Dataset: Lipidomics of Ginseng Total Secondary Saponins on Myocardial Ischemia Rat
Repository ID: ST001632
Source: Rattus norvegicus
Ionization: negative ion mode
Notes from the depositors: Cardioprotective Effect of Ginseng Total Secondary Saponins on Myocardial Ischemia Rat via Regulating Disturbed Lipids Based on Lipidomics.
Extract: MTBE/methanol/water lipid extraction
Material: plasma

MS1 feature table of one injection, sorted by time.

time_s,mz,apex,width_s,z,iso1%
779,856.451,1.5e3,10,-,-
780,769.624,7.2e3,7,-,-
780,892.644,6.6e3,7,1,43
780,939.623,6.3e3,4,-,-
780,894.673,5.7e3,3,-,-
780,848.595,5.3e3,7,-,-
780,856.701,4.5e3,5,-,-
780,856.738,3.9e3,4,-,-
780,855.446,2.8e3,6,3,143
780,855.987,2.0e3,6,-,-
782,913.620,7.5e3,7,-,-
782,881.676,6.5e3,3,-,-
782,875.614,3.6e3,7,-,-
782,760.496,3.5e3,11,1,37
782,716.500,2.5e3,8,-,-
783,747.567,7.1e3,14,-,-
783,923.584,2.2e3,14,-,-
783,716.416,1.8e3,4,-,-
784,828.579,4.6e3,13,-,-
784,673.482,4.2e3,28,-,-
784,852.577,4.0e3,22,-,-
784,844.562,3.3e3,25,1,55
784,775.486,2.7e3,13,-,-
784,611.377,2.5e3,12,-,-
784,868.472,2.3e3,7,-,-
784,750.530,2.0e3,13,-,-
785,852.657,8.3e3,4,1,47
785,856.595,6.6e3,24,-,-
785,898.579,4.6e3,22,-,-
785,966.662,3.8e3,5,-,-
785,805.645,2.6e3,4,1,81
786,850.560,7.8e3,19,-,-
786,866.629,7.0e3,12,1,56
786,849.671,6.1e3,4,-,-
786,896.639,5.3e3,4,-,-
786,737.558,4.2e3,12,-,-
786,922.656,3.0e3,5,-,-
788,842.628,7.2e3,8,-,-
788,762.521,4.8e3,19,-,-
788,801.501,3.5e3,12,-,-
788,914.609,2.7e3,6,-,-
788,828.502,2.2e3,11,-,-
788,866.662,1.6e3,5,-,-
789,888.678,6.7e3,5,1,57
789,873.670,5.5e3,4,-,-
789,842.673,3.5e3,4,-,-
789,847.567,3.2e3,10,-,-
789,936.631,2.5e3,8,-,-
789,776.478,2.0e3,9,-,-
789,593.356,1.9e3,10,-,-
789,878.651,1.8e3,10,-,-
790,828.569,3.8e3,9,-,-
790,748.571,2.9e3,24,-,-
790,937.662,2.6e3,5,-,-
790,871.582,2.4e3,19,-,-
790,841.572,1.4e3,8,-,-
790,747.467,9.4e2,6,-,-
791,783.639,7.5e3,6,1,50
791,979.636,6.0e3,6,1,48
791,927.621,4.7e3,9,-,-
791,421.835,4.6e3,5,-,-
791,886.553,4.4e3,25,-,-
791,928.641,3.9e3,4,-,-
791,898.655,3.6e3,6,-,-
791,844.703,2.3e3,5,-,-
791,792.532,2.1e3,11,-,-
791,844.543,1.8e3,5,-,-
791,844.583,1.6e3,6,-,-
791,842.469,1.2e3,11,-,-
792,815.506,5.9e3,15,1,50
792,882.671,5.0e3,5,1,49
792,922.580,5.0e3,14,-,-
792,826.678,4.4e3,5,-,-
792,906.636,4.4e3,4,-,-
792,851.564,3.5e3,22,-,-
792,870.549,3.0e3,8,-,-
792,848.663,2.2e3,8,-,-
792,413.279,1.8e3,9,-,-
792,834.576,1.4e3,5,-,-
793,846.562,6.0e3,4,-,-
793,802.503,2.3e3,10,-,-
793,782.496,2.3e3,10,-,-
794,928.625,8.7e3,4,-,-
794,610.373,8.0e3,19,-,-
794,805.478,2.0e3,11,-,-
795,940.646,3.7e3,18,-,-
796,950.676,3.3e3,13,-,-
796,713.442,1.7e3,18,-,-
797,901.703,6.5e3,9,-,-
797,857.961,5.5e3,8,2,68
797,858.521,5.3e3,8,3,87
797,857.978,5.1e3,6,3,81
797,858.239,3.7e3,4,3,184
797,857.357,3.6e3,8,-,-
797,858.228,3.6e3,5,3,201
797,857.161,3.5e3,8,3,205
797,858.371,3.3e3,7,2,104
797,858.868,3.2e3,7,-,-
797,859.014,3.1e3,5,-,-
797,857.263,2.9e3,7,-,-
797,857.274,2.9e3,10,-,-
797,857.308,2.8e3,9,1,81
797,857.243,2.6e3,8,-,-
798,858.584,7.9e3,7,1,37
798,677.498,6.6e3,9,-,-
798,857.940,5.9e3,7,2,59
798,858.493,5.8e3,6,3,113
798,857.926,5.6e3,7,2,62
798,857.411,5.1e3,6,2,121
798,858.548,5.0e3,8,1,44
798,858.797,4.9e3,8,-,-
798,858.530,4.8e3,7,3,95
798,857.202,4.6e3,5,3,222
798,857.377,4.4e3,7,2,133
798,857.316,4.3e3,6,1,78
798,858.045,4.1e3,7,3,93
798,857.328,4.1e3,6,1,83
798,857.996,3.7e3,7,3,91
798,857.079,3.6e3,7,3,89
798,857.396,3.6e3,10,2,156
798,858.058,3.5e3,7,3,99
798,857.286,3.5e3,6,-,-
798,857.171,3.3e3,4,3,242
798,858.276,3.1e3,7,3,248
798,858.260,3.1e3,8,3,250
798,858.098,3.0e3,5,3,100
798,856.431,1.6e3,8,2,167
799,857.951,5.4e3,5,2,82
799,915.618,4.8e3,6,-,-
799,858.072,4.4e3,6,2,153
799,858.008,4.4e3,11,3,99
799,857.345,4.3e3,8,2,144
799,857.234,4.0e3,6,3,248
799,858.087,3.9e3,7,3,89
799,857.387,3.6e3,7,2,142
799,857.190,3.4e3,8,3,239
799,857.366,3.3e3,7,-,-
799,857.108,2.9e3,11,3,193
799,857.253,2.6e3,7,-,-
799,859.072,2.5e3,10,2,119
799,858.996,2.2e3,7,2,92
800,870.657,7.2e3,12,1,83
800,730.578,4.8e3,9,-,-
800,858.034,4.0e3,7,3,156
800,875.598,3.4e3,22,-,-
800,857.217,2.3e3,10,-,-
801,831.604,5.8e3,6,-,-
801,415.836,4.9e3,7,-,-
801,851.650,3.9e3,8,-,-
801,858.114,3.1e3,5,3,93
801,831.555,2.4e3,7,-,-
802,889.618,6.9e3,7,-,-
802,942.658,6.5e3,11,-,-
802,467.345,4.6e3,5,-,-
802,898.580,2.9e3,7,-,-
803,782.653,6.5e3,4,-,-
803,680.576,5.4e3,4,-,-
803,769.623,3.9e3,4,-,-
803,782.609,3.5e3,4,-,-
803,717.477,3.4e3,11,-,-
804,844.643,7.1e3,8,-,-
804,664.588,6.1e3,6,-,-
804,896.645,2.8e3,6,-,-
805,742.500,3.7e3,15,-,-
805,747.568,3.6e3,19,-,-
805,922.662,2.7e3,6,-,-
806,762.519,3.4e3,8,-,-
806,905.575,1.5e3,10,-,-
807,627.409,6.0e3,32,-,-
807,888.682,4.4e3,9,-,-
807,435.846,3.5e3,7,-,-
807,966.663,3.4e3,15,-,-
807,716.490,2.9e3,19,-,-
807,870.548,2.3e3,15,-,-
807,929.660,1.6e3,9,-,-
808,861.662,8.1e3,8,-,-
808,982.655,8.1e3,8,-,-
808,845.422,3.2e3,5,3,223
808,880.610,2.7e3,13,-,-
808,856.665,2.7e3,13,-,-
808,846.564,2.4e3,5,3,86
808,760.497,2.4e3,11,-,-
808,845.218,1.7e3,4,-,-
809,930.656,8.6e3,8,1,51
809,791.491,5.5e3,9,1,47
809,889.702,4.8e3,5,-,-
809,844.689,3.5e3,5,-,-
809,846.779,3.3e3,6,-,-
809,664.625,3.1e3,8,-,-
809,846.847,2.8e3,5,-,-
809,846.883,2.6e3,5,-,-
809,845.982,2.6e3,5,-,-
809,845.388,2.4e3,4,2,129
809,845.999,2.4e3,4,1,78
809,845.396,2.3e3,5,2,138
809,845.335,2.2e3,4,2,149
809,846.460,2.0e3,5,3,216
809,845.266,1.8e3,4,-,-
809,846.040,1.8e3,4,2,134
809,845.285,1.8e3,4,-,-
809,845.924,1.7e3,5,-,-
809,844.983,1.6e3,4,-,-
809,846.840,1.5e3,7,-,-
809,846.866,1.3e3,5,-,-
809,845.258,1.0e3,13,-,-
810,890.693,7.5e3,7,1,46
810,684.615,7.3e3,5,-,-
810,710.631,6.2e3,6,1,54
810,601.394,5.3e3,19,-,-
810,602.387,4.9e3,29,-,-
810,845.379,2.6e3,5,2,94
810,845.405,2.4e3,6,2,123
810,845.363,2.1e3,7,-,-
810,845.189,1.7e3,5,3,201
810,845.241,1.5e3,8,-,-
810,871.629,1.4e3,7,-,-
810,826.515,1.4e3,15,-,-
810,914.596,1.4e3,5,-,-
811,920.627,4.3e3,6,-,-
811,713.454,1.7e3,8,-,-
813,829.559,8.8e3,19,-,-
813,893.606,4.2e3,9,-,-
813,971.624,3.8e3,7,-,-
813,942.688,3.2e3,4,-,-
813,942.641,2.5e3,4,-,-
813,913.709,1.4e3,6,-,-
814,796.669,7.2e3,4,-,-
814,832.645,6.7e3,4,-,-
814,828.694,6.5e3,5,-,-
814,964.703,6.2e3,3,-,-
814,910.661,3.7e3,5,-,-
814,748.571,2.4e3,12,-,-
814,736.481,1.8e3,6,-,-
815,774.483,4.6e3,7,-,-
815,785.516,4.5e3,8,-,-
815,838.594,3.1e3,14,-,-
815,1018.745,3.0e3,4,-,-
815,668.577,2.8e3,4,-,-
815,898.579,2.7e3,4,-,-
815,611.377,2.6e3,18,-,-
815,863.653,2.0e3,8,-,-
815,413.279,1.6e3,4,-,-
816,888.670,8.5e3,7,-,-
816,815.506,5.1e3,10,1,38
816,593.356,3.1e3,10,-,-
816,757.624,2.6e3,4,-,-
816,852.497,2.2e3,5,-,-
816,830.563,2.0e3,7,-,-
817,782.608,3.5e3,8,-,-
818,996.670,8.2e3,12,-,-
818,944.673,8.2e3,11,-,-
818,940.703,7.5e3,8,-,-
819,927.653,8.5e3,7,1,40
819,762.513,5.5e3,8,-,-
819,940.646,4.8e3,34,-,-
819,859.307,3.0e3,6,1,72
819,857.198,3.0e3,6,-,-
819,860.242,2.9e3,6,3,174
819,861.045,2.7e3,9,-,-
819,860.060,2.5e3,5,2,153
819,859.047,2.2e3,5,3,177
820,903.718,7.4e3,8,-,-
820,860.786,6.9e3,7,-,-
820,860.777,6.8e3,8,-,-
820,860.804,6.0e3,7,-,-
820,860.795,5.3e3,8,-,-
820,860.841,4.8e3,8,-,-
820,860.867,4.7e3,5,-,-
820,859.984,4.5e3,6,2,67
820,859.999,4.5e3,7,2,87
820,859.935,3.7e3,8,1,71
820,859.961,3.7e3,7,2,72
820,859.970,3.5e3,8,2,78
820,859.177,3.4e3,6,3,176
820,860.912,3.4e3,6,-,-
820,858.882,3.2e3,7,3,81
820,859.365,3.1e3,7,2,168
820,859.189,3.1e3,7,3,182
820,861.664,2.9e3,6,-,-
820,860.931,2.9e3,9,-,-
820,860.078,2.7e3,7,3,78
820,860.374,2.6e3,5,2,131
820,859.103,2.6e3,6,3,208
820,859.244,2.6e3,6,1,83
820,861.001,2.6e3,5,-,-
820,859.133,2.4e3,8,3,245
820,860.095,2.3e3,6,-,-
820,860.067,2.0e3,6,3,103
820,860.175,1.9e3,8,3,204
820,859.165,1.9e3,5,3,243
821,652.625,5.5e3,6,-,-
821,859.925,4.8e3,6,2,57
821,463.839,4.4e3,8,-,-
821,859.952,4.1e3,7,1,62
821,859.280,3.8e3,6,1,71
821,860.938,3.6e3,7,-,-
821,859.394,3.5e3,7,1,54
821,860.903,3.4e3,7,-,-
821,859.333,3.1e3,6,1,83
821,859.404,3.0e3,7,2,164
821,860.011,2.9e3,9,3,126
821,860.104,2.8e3,6,1,77
821,859.322,2.7e3,9,-,-
821,861.019,2.7e3,7,-,-
821,859.150,2.6e3,8,3,228
821,859.203,2.6e3,4,3,214
821,861.032,2.5e3,9,-,-
821,859.259,2.3e3,8,-,-
821,859.295,2.3e3,6,-,-
821,860.985,1.8e3,7,-,-
821,859.088,1.7e3,8,3,234
822,919.646,6.1e3,12,1,76
822,860.858,3.6e3,8,-,-
822,860.993,3.1e3,5,-,-
822,860.024,2.7e3,4,3,134
822,875.680,2.7e3,12,-,-
822,858.950,2.4e3,6,3,89
822,859.015,2.4e3,6,3,128
822,859.374,2.4e3,8,1,80
823,860.573,4.5e3,8,2,58
823,927.737,2.1e3,7,-,-
823,861.133,1.9e3,8,2,92
824,985.638,4.9e3,6,-,-
824,428.344,3.6e3,4,-,-
824,713.441,2.2e3,13,-,-
824,876.660,2.1e3,6,-,-
825,873.679,7.7e3,9,1,66
825,945.675,5.3e3,10,-,-
825,682.636,3.9e3,5,-,-
825,1011.640,3.3e3,3,-,-
825,718.636,2.0e3,6,-,-
826,907.622,4.0e3,6,-,-
826,934.642,2.8e3,7,-,-
827,771.639,5.0e3,6,-,-
827,713.504,1.1e3,16,-,-
828,713.455,1.5e3,9,-,-
829,742.500,4.0e3,23,-,-
829,436.859,3.7e3,7,-,-
829,668.621,3.1e3,5,-,-
829,880.609,2.3e3,7,-,-
829,913.664,2.0e3,11,-,-
830,1009.683,7.1e3,9,1,52
830,957.669,5.5e3,7,1,37
830,912.719,5.2e3,7,1,52
830,813.686,4.8e3,10,-,-
830,738.662,3.8e3,8,-,-
830,958.688,3.8e3,5,-,-
830,921.638,3.1e3,7,-,-
831,984.745,5.2e3,5,1,74
831,780.634,4.2e3,4,-,-
831,999.655,2.7e3,8,-,-
831,875.690,2.6e3,5,-,-
831,948.658,2.3e3,5,-,-
831,716.549,1.3e3,8,-,-
833,729.637,6.4e3,9,1,49
833,1010.760,2.6e3,7,-,-
834,829.559,7.8e3,35,-,-
834,748.608,7.6e3,4,-,-
834,719.631,4.5e3,5,-,-
834,892.705,3.1e3,9,-,-
834,413.279,1.6e3,15,-,-
834,804.560,1.2e3,4,-,-
835,762.521,3.5e3,11,-,-
835,696.607,3.5e3,5,-,-
835,832.596,1.8e3,16,-,-
835,829.582,1.7e3,37,-,-
835,967.666,1.3e3,5,-,-
836,890.683,4.4e3,5,-,-
836,820.565,2.1e3,7,-,-
836,871.584,2.0e3,12,-,-
836,747.483,9.5e2,11,-,-
837,885.551,6.0e3,21,-,-
837,916.703,5.9e3,8,1,48
837,690.509,2.3e3,50,-,-
837,750.529,1.6e3,25,-,-
838,716.596,7.8e2,11,-,-
839,804.579,5.7e3,50,-,-
839,786.639,3.8e3,7,-,-
839,819.552,2.0e3,7,-,-
839,1058.646,1.4e3,8,-,-
839,600.344,1.1e3,9,-,-
840,855.660,2.9e3,38,-,-
840,978.755,2.3e3,5,-,-
840,842.470,1.6e3,11,-,-
840,716.501,1.1e3,16,-,-
841,716.634,3.2e3,4,-,-
841,856.613,1.9e3,8,-,-
841,603.391,1.0e3,9,-,-
842,986.762,6.3e3,7,1,56
842,719.534,2.5e3,25,-,-
842,716.566,1.4e3,14,-,-
842,713.442,1.2e3,9,-,-
843,710.623,2.9e3,8,-,-
843,831.482,1.3e3,16,-,-
845,942.815,4.9e3,7,1,50
845,955.712,4.7e3,8,-,-
845,738.663,3.5e3,5,-,-
845,878.700,3.3e3,7,-,-
845,695.665,2.3e3,8,-,-
845,716.491,1.9e3,24,-,-
